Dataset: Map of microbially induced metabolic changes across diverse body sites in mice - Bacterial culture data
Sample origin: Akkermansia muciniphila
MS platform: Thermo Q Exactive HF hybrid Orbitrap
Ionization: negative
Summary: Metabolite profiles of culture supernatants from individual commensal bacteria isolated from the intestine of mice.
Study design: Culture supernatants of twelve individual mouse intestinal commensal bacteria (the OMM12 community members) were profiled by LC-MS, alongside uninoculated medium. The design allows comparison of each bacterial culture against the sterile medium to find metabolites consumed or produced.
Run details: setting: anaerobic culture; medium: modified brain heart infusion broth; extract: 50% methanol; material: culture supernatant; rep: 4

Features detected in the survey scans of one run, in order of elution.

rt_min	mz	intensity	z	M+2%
0.69	115.039	9.0e3	-	-
0.69	146.982	9.0e3	-	-
0.69	150.889	8.7e3	-	-
0.69	134.896	8.3e3	-	-
0.69	180.066	8.3e3	-	-
0.69	92.928	8.1e3	-	-
0.69	258.914	7.9e3	-	-
0.69	178.050	7.3e3	-	-
0.69	169.863	7.1e3	-	-
0.69	69.009	7.0e3	-	-
0.69	318.780	6.5e3	-	-
0.69	304.803	6.4e3	-	-
0.70	136.040	5.7e4	-	-
0.70	187.097	4.7e4	-	-
0.70	100.914	4.2e4	-	-
0.70	193.815	3.6e4	-	-
0.70	145.050	3.1e4	-	-
0.70	146.927	2.7e4	-	-
0.70	228.993	2.4e4	-	-
0.70	329.232	2.2e4	-	-
0.70	213.888	2.1e4	-	-
0.70	162.838	1.8e4	-	-
0.70	128.928	1.8e4	-	-
0.70	212.910	1.7e4	-	-
0.70	160.841	1.6e4	-	-
0.70	229.097	1.6e4	-	-
0.70	215.128	1.3e4	-	-
0.70	215.885	1.3e4	-	-
0.70	202.881	1.1e4	-	-
0.70	314.833	9.8e3	-	-
0.70	126.928	9.7e3	-	-
0.70	165.020	9.5e3	-	-
0.70	305.763	9.3e3	-	-
0.70	296.735	9.1e3	-	-
0.70	120.056	9.1e3	-	-
0.70	257.818	9.0e3	-	-
0.70	299.917	8.5e3	-	-
0.70	397.656	7.7e3	-	-
0.70	386.170	6.8e3	-	-
0.70	100.941	6.4e3	-	-
0.72	107.956	5.8e4	-	-
0.72	334.743	5.8e4	1	24
0.72	100.952	4.5e4	1	-
0.72	232.824	4.5e4	-	-
0.72	100.914	4.2e4	-	-
0.72	102.937	3.9e4	-	-
0.72	253.793	3.4e4	-	-
0.72	141.020	3.1e4	-	-
0.72	121.004	2.5e4	-	-
0.72	255.790	2.2e4	-	-
0.72	139.001	2.2e4	-	-
0.72	269.787	2.1e4	-	-
0.72	100.927	1.9e4	-	-
0.72	369.712	1.9e4	1	52
0.72	353.717	1.8e4	-	-
0.72	144.955	1.8e4	-	-
0.72	144.890	1.6e4	-	-
0.72	218.824	1.6e4	-	-
0.72	228.852	1.5e4	-	-
0.72	355.714	1.4e4	-	-
0.72	261.774	1.2e4	-	-
0.72	271.784	1.1e4	-	-
0.72	263.771	1.0e4	-	-
0.72	283.780	9.5e3	-	-
0.72	263.821	8.7e3	-	-
0.72	254.793	8.1e3	-	-
0.72	165.077	7.9e3	-	-
0.72	307.760	7.6e3	-	-
0.72	543.779	7.6e3	-	-
0.72	279.816	7.5e3	-	-
0.72	332.749	7.4e3	-	-
0.72	100.940	6.7e3	-	-
0.72	250.813	6.4e3	-	-
0.73	245.848	6.2e4	-	-
0.73	273.901	5.7e4	-	-
0.73	202.856	4.8e4	-	-
0.73	232.931	4.2e4	1	-
0.73	100.945	3.8e4	-	-
0.73	193.929	3.2e4	-	-
0.73	115.897	2.9e4	-	-
0.73	205.914	2.8e4	-	-
0.73	237.816	2.5e4	-	-
0.73	115.943	2.5e4	-	-
0.73	176.874	2.5e4	-	-
0.73	242.853	2.4e4	-	-
0.73	307.879	2.1e4	1	-
0.73	218.816	2.1e4	-	-
0.73	300.782	1.8e4	-	-
0.73	141.923	1.8e4	-	-
0.73	290.852	1.7e4	-	-
0.73	229.936	1.7e4	-	-
0.73	220.813	1.6e4	-	-
0.73	131.944	1.5e4	-	-
0.73	219.832	1.5e4	-	-
0.73	397.705	1.3e4	1	-
0.73	291.784	1.3e4	-	-
0.73	499.624	1.2e4	-	-
0.73	199.864	1.1e4	-	-
0.73	301.783	9.0e3	-	-
0.73	383.705	8.9e3	-	-
0.73	202.858	8.6e3	-	-
0.73	178.871	7.7e3	-	-
0.73	430.028	7.0e3	-	-
0.74	118.926	5.2e4	-	-
0.74	399.699	5.1e4	1	-
0.74	415.694	1.6e4	-	-
0.74	417.702	1.6e4	-	-
0.74	328.777	1.4e4	1	-
0.74	106.986	1.3e4	-	-
0.74	158.900	1.1e4	-	-
0.74	257.855	1.1e4	-	-
0.74	516.627	1.0e4	1	-
0.74	107.993	9.8e3	-	-
0.74	390.868	9.3e3	-	-
0.74	188.941	9.0e3	-	-
0.74	331.855	8.6e3	-	-
0.74	112.999	6.8e3	-	-
0.75	416.702	3.1e4	-	-
0.75	186.924	1.6e4	-	-
0.75	140.931	1.4e4	-	-
0.75	249.806	1.3e4	-	-
0.75	183.929	8.7e3	-	-
0.75	314.783	8.2e3	-	-
0.75	98.955	7.5e3	-	-
0.75	414.708	7.4e3	-	-
0.76	284.840	1.1e4	1	-
0.76	253.911	8.1e3	-	-
0.76	116.952	7.6e3	-	-
0.76	399.842	6.9e3	-	-
0.78	316.777	5.9e4	1	-
0.78	226.829	5.0e4	-	-
0.78	217.853	3.2e4	-	-
0.78	57.975	2.7e4	-	-
0.78	277.830	2.7e4	-	-
0.78	214.858	1.4e4	-	-
0.78	234.927	9.2e3	-	-
0.78	218.851	9.2e3	-	-
0.78	311.167	6.4e3	-	-
0.79	275.832	5.5e4	-	-
0.79	183.897	4.0e4	-	-
0.79	299.775	2.2e4	1	10
0.79	185.895	2.1e4	-	-
0.79	206.903	2.0e4	-	-
0.79	137.904	1.6e4	-	-
0.79	185.894	1.2e4	-	-
0.79	256.845	9.2e3	-	-
0.79	159.868	9.0e3	-	-
0.79	325.183	8.4e3	-	-
0.79	160.911	7.3e3	-	-
0.79	208.901	7.3e3	-	-
0.80	180.878	3.5e4	-	-
0.80	226.801	2.3e4	-	-
0.80	93.009	2.2e4	-	-
0.80	294.829	1.7e4	-	-
0.80	121.029	1.4e4	-	-
0.80	226.799	1.3e4	-	-
0.80	235.895	1.2e4	-	-
0.80	245.003	9.7e3	-	-
0.80	334.756	7.2e3	-	-
0.82	138.019	6.0e4	-	-
0.82	249.807	5.3e4	-	-
0.82	157.871	3.9e4	-	-
0.82	215.001	3.8e4	-	-
0.82	121.913	3.6e4	-	-
0.82	151.947	3.4e4	-	-
0.82	110.933	3.2e4	-	-
0.82	217.016	3.0e4	-	-
0.82	190.842	2.8e4	-	-
0.82	157.870	2.7e4	-	-
0.82	152.925	2.1e4	-	-
0.82	234.831	2.0e4	-	-
0.82	161.913	1.5e4	-	-
0.82	98.906	1.4e4	-	-
0.82	159.886	1.2e4	-	-
0.82	64.945	1.1e4	-	-
0.82	180.865	9.6e3	-	-
0.82	154.923	8.3e3	-	-
0.82	228.797	7.7e3	-	-
0.83	100.926	5.2e4	-	-
0.83	199.850	4.8e4	-	-
0.83	315.769	2.9e4	-	-
0.83	106.041	1.9e4	-	-
0.83	293.175	1.3e4	-	-
0.83	215.845	9.4e3	-	-
0.84	189.920	5.7e4	-	-
0.84	228.123	4.2e4	-	-
0.84	101.941	3.4e4	-	-
0.84	131.071	2.6e4	-	-
0.84	136.051	1.8e4	-	-
0.84	454.983	1.8e4	-	-
0.84	228.853	1.6e4	-	-
0.84	127.039	1.5e4	-	-
0.84	101.924	1.4e4	-	-
0.84	187.097	1.4e4	-	-
0.84	83.930	1.3e4	-	-
0.84	160.918	1.0e4	-	-
0.84	313.175	1.0e4	-	-
0.84	150.889	8.2e3	-	-
0.84	190.920	6.7e3	-	-
0.84	490.082	6.7e3	-	-
